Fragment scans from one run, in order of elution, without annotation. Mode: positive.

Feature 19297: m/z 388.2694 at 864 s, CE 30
strong (over 15%): 88.1122, 88.1878, 88.4841, 217.2115

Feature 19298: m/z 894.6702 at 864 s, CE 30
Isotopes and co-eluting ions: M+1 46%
weak (up to 15%): 100.0679, 530.2132, 543.7713
strong (over 15%): 184.0731

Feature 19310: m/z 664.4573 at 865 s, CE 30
weak (up to 15%): 242.9508, 317.8487, 339.2906, 349.3375, 381.2399, 382.2475, 465.2685, 496.1325, 497.2736, 553.3357, 603.5385, 604.5360, 607.3945
strong (over 15%): 439.2054, 440.2062, 495.2665, 496.2693, 551.3302, 552.3318, 608.3942

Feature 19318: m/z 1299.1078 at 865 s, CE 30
weak (up to 15%): 146.8870, 407.1499
strong (over 15%): 173.0803, 189.7471

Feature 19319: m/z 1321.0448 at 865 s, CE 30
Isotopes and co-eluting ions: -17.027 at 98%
strong (over 15%): 185.6365, 239.3762, 266.5096, 369.2088, 607.3903, 735.0889

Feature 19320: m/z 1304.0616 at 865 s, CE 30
weak (up to 15%): 146.0277, 495.2691, 551.3271, 603.5309, 607.3862, 664.5522, 692.7557, 766.2493
strong (over 15%): 663.5623

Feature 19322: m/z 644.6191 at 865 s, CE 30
strong (over 15%): 82.8786, 83.0490, 89.0594, 111.1151, 113.0596, 114.0628, 133.0864, 174.0838, 463.3807

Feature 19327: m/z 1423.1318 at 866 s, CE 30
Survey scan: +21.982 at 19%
strong (over 15%): 204.0341, 355.7507, 356.9811, 505.2932, 627.9540, 641.5555, 768.1879

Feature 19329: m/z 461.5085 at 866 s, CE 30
strong (over 15%): 59.0604, 83.0862, 88.1121, 115.1084

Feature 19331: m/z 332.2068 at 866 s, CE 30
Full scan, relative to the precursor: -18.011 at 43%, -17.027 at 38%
strong (over 15%): 58.0609, 88.1119, 102.2740, 109.5225

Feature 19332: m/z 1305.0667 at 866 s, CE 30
weak (up to 15%): 188.2061, 269.8896, 545.4816, 563.0079, 847.1914
strong (over 15%): 663.5576, 664.5645

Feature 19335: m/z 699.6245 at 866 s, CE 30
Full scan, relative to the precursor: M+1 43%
strong (over 15%): 112.3447, 149.0296, 288.1204

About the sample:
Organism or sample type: Caenorhabditis elegans
Instrument: Thermo Orbitrap ID-X Tribrid
Method: positive mode lipidomics, C18
Medium: NGM plates with OP50, 51 mM NaCl
Genotype: wild type
Time: day 1 adult
Material: whole worms (day 1 adults)
This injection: sample source: C.Elegans tissue
Dataset: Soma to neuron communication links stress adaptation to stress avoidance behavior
